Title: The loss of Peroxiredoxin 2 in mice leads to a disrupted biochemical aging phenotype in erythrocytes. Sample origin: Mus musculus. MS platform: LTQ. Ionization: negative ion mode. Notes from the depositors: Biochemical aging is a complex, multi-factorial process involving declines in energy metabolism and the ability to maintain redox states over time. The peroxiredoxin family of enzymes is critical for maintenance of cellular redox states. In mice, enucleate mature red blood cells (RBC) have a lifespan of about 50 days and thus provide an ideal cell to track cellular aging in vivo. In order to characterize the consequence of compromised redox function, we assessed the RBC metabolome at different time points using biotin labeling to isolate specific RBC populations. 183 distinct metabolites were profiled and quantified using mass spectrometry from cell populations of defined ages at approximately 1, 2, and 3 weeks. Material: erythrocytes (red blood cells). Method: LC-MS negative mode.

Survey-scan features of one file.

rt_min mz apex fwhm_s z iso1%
3.90 500.8 1.1e3 8 - -
3.90 499.7 1.1e3 2 - -
3.90 507.8 1.0e3 9 - -
3.91 110.3 1.4e3 3 - -
3.91 446.5 1.0e3 7 - -
3.92 502.5 1.8e3 3 - -
3.92 396.8 1.6e3 1 - -
3.92 209.1 1.4e3 9 - -
3.92 476.4 1.3e3 9 - -
3.92 272.6 1.2e3 5 - -
3.92 406.3 1.2e3 4 - -
3.92 378.8 1.2e3 9 - -
3.92 309.2 1.0e3 4 - -
3.92 345.3 1.0e3 4 - -
3.93 328.5 1.9e3 11 - -
3.93 434.1 1.5e3 4 - -
3.93 460.6 1.3e3 6 - -
3.93 223.1 1.3e3 19 - -
3.93 303.5 1.2e3 5 - -
3.93 478.8 1.4e3 4 - -
3.94 462.4 1.7e3 4 - -
3.94 456.7 1.1e3 2 - -
3.94 432.9 1.1e3 14 - -
3.94 408.8 1.0e3 4 - -
3.94 630.8 1.0e3 3 - -
3.95 439.7 1.3e3 3 - -
3.95 559.9 1.2e3 4 - -
3.95 216.2 1.2e3 11 - -
3.95 524.2 1.1e3 6 - -
3.95 481.2 1.0e3 4 - -
3.96 264.5 1.6e3 6 - -
3.96 376.6 1.2e3 3 - -
3.96 274.5 1.1e3 5 - -
3.96 509.5 1.1e3 4 - -
3.96 150.1 1.3e4 3 - -
3.96 202.3 3.2e3 2 - -
3.96 434.6 1.7e3 14 - -
3.97 350.5 2.1e3 10 - -
3.97 246.9 1.6e3 4 - -
3.97 250.2 1.5e3 5 - -
3.97 293.1 1.5e3 2 - -
3.98 242.3 1.1e4 2 - -
3.98 278.3 1.6e3 5 - -
3.98 386.4 1.1e3 3 - -
3.99 298.3 2.4e3 2 - -
3.99 429.2 1.1e3 3 - -
3.99 478.3 2.1e3 10 - -
3.99 518.1 1.6e3 2 1 36
3.99 393.7 1.2e3 2 - -
3.99 258.3 1.1e3 3 - -
4.00 364.2 2.1e3 3 - -
4.00 454.5 1.1e3 2 - -
4.00 482.3 1.1e3 4 - -
4.01 329.5 1.5e3 11 - -
4.01 314.8 1.5e3 2 - -
4.01 210.1 1.3e3 3 - -
4.01 633.4 1.3e3 2 - -
4.01 395.9 1.2e3 2 - -
4.01 327.0 1.2e3 4 - -
4.01 247.1 1.1e3 3 - -
4.02 365.3 1.2e3 11 - -
4.02 381.1 1.1e3 2 - -
4.02 325.1 1.0e3 13 - -
4.03 356.6 3.3e3 3 - -
4.03 259.1 2.6e3 2 - -
4.03 451.3 1.5e3 3 - -
4.03 542.5 1.3e3 2 - -
4.03 448.4 1.3e3 4 - -
4.03 439.6 1.2e3 4 - -
4.03 496.3 1.0e3 3 - -
4.03 312.5 3.5e3 26 - -
4.03 333.5 2.6e3 11 - -
4.03 518.3 1.6e3 6 - -
4.03 541.2 1.5e3 4 - -
4.03 434.1 1.4e3 3 - -
4.04 313.2 1.3e4 2 - -
4.04 417.8 2.3e3 4 - -
4.04 279.3 2.2e3 16 - -
4.04 540.2 1.2e3 9 - -
4.04 416.5 1.2e3 3 - -
4.04 335.5 1.1e3 5 - -
4.05 215.1 3.0e3 4 - -
4.05 244.1 2.9e3 2 - -
4.05 266.7 2.0e3 9 - -
4.05 604.3 2.0e3 2 1 60
4.05 392.6 1.8e3 3 - -
4.05 275.0 1.8e3 2 - -
4.05 222.2 1.4e3 10 - -
4.05 338.8 1.4e3 2 - -
4.05 550.9 1.2e3 3 - -
4.05 400.3 1.2e3 2 - -
4.05 628.7 1.1e3 4 - -
4.05 240.2 1.1e3 11 - -
4.05 397.9 1.0e3 4 - -
4.05 453.0 1.0e3 2 - -
4.05 640.5 1.0e3 2 - -
4.06 436.7 2.8e3 3 - -
4.06 194.2 2.5e3 2 - -
4.06 526.5 2.2e3 2 - -
4.06 308.5 1.9e3 3 - -
4.06 342.9 1.7e3 6 - -
4.06 413.6 1.6e3 3 - -
4.06 273.0 1.6e3 16 - -
4.06 361.2 1.4e3 3 - -
4.06 543.5 1.3e3 4 - -
4.06 324.5 1.1e3 4 - -
4.06 424.4 1.1e3 3 - -
4.06 470.6 1.1e3 6 - -
4.06 372.9 1.1e3 2 - -
4.06 305.0 1.1e3 2 - -
4.06 584.4 1.0e3 14 - -
4.06 512.8 1.0e3 5 - -
4.06 316.1 4.8e3 4 - -
4.06 270.3 2.8e3 4 - -
4.06 587.7 2.6e3 3 - -
4.06 252.1 2.6e3 3 - -
4.06 258.5 2.4e3 4 - -
4.06 176.0 2.3e3 7 - -
4.06 407.9 1.6e3 7 - -
4.06 355.3 1.4e3 4 - -
4.06 402.0 1.2e3 2 - -
4.06 306.1 1.2e3 3 - -
4.06 611.5 1.2e3 4 - -
4.06 450.6 1.1e3 4 - -
4.06 618.3 1.1e3 5 - -
4.06 787.0 9.9e2 3 - -
4.07 219.1 1.0e4 3 - -
4.07 203.1 8.5e3 3 - -
4.07 155.3 6.8e3 3 - -
4.07 218.2 6.5e3 3 - -
4.07 282.6 4.0e3 4 - -
4.07 286.7 3.3e3 2 - -
4.07 502.5 3.3e3 4 1 32
4.07 217.0 2.6e3 5 - -
4.07 588.7 2.2e3 4 - -
4.07 191.1 2.1e3 2 - -
4.07 762.0 2.0e3 4 - -
4.07 236.9 1.9e3 4 - -
4.07 749.3 1.7e3 4 - -
4.07 446.1 1.6e3 4 - -
4.07 370.9 1.6e3 3 - -
4.07 720.2 1.3e3 3 - -
4.07 723.8 1.3e3 3 - -
4.07 362.5 1.3e3 3 - -
4.07 321.6 1.3e3 2 - -
4.07 645.3 1.1e3 6 - -
4.07 442.3 1.0e3 6 - -
4.08 534.1 2.5e3 3 - -
4.08 232.1 2.3e3 4 - -
4.08 239.1 1.9e3 9 - -
4.08 234.2 1.8e3 3 - -
4.08 491.5 1.7e3 3 - -
4.08 417.3 1.7e3 3 - -
4.08 520.5 1.6e3 3 - -
4.08 427.2 1.6e3 3 - -
4.08 291.2 1.4e3 3 - -
4.08 418.9 1.4e3 3 - -
4.08 462.3 1.3e3 4 - -
4.08 480.4 1.3e3 5 - -
4.08 500.7 1.2e3 3 - -
4.08 438.6 1.2e3 3 - -
4.08 666.4 1.0e3 4 - -
4.08 347.1 1.3e3 3 - -
4.08 576.7 1.2e3 2 - -
4.08 785.5 1.2e3 4 - -
4.08 363.7 1.1e3 2 - -
4.08 309.2 1.0e3 8 - -
4.08 459.2 1.0e3 3 - -
4.08 386.6 9.9e2 15 - -
4.09 154.2 2.0e3 6 - -
4.09 586.1 1.8e3 3 - -
4.09 650.2 1.1e3 3 1 43
4.09 554.9 1.1e3 2 - -
4.10 170.2 2.4e3 13 - -
4.10 329.5 1.6e3 8 - -
4.10 378.8 1.5e3 9 - -
4.10 585.7 1.4e3 4 - -
4.10 313.1 1.3e4 2 1 23
4.10 626.2 3.2e3 4 - -
4.10 648.2 2.7e3 4 - -
4.10 532.9 2.3e3 1 - -
4.10 268.2 2.1e3 2 - -
4.10 462.5 1.9e3 1 - -
4.10 731.2 1.8e3 3 - -
4.10 396.7 1.7e3 9 - -
4.11 287.1 1.3e3 4 - -
4.11 498.6 1.2e3 6 - -
4.11 335.3 1.2e3 4 - -
4.11 636.1 1.1e3 4 - -
4.12 635.4 1.4e3 4 - -
4.12 216.2 1.1e3 6 - -
4.12 338.6 9.9e2 8 - -
4.13 301.8 9.4e3 4 1 16
4.13 605.1 7.3e3 4 1 40
4.13 311.4 1.5e3 7 - -
4.13 222.1 1.3e3 2 - -
4.13 627.4 1.2e3 4 - -
4.13 424.1 1.1e3 4 - -
4.13 456.7 1.1e3 7 - -
4.13 387.5 1.1e3 4 - -
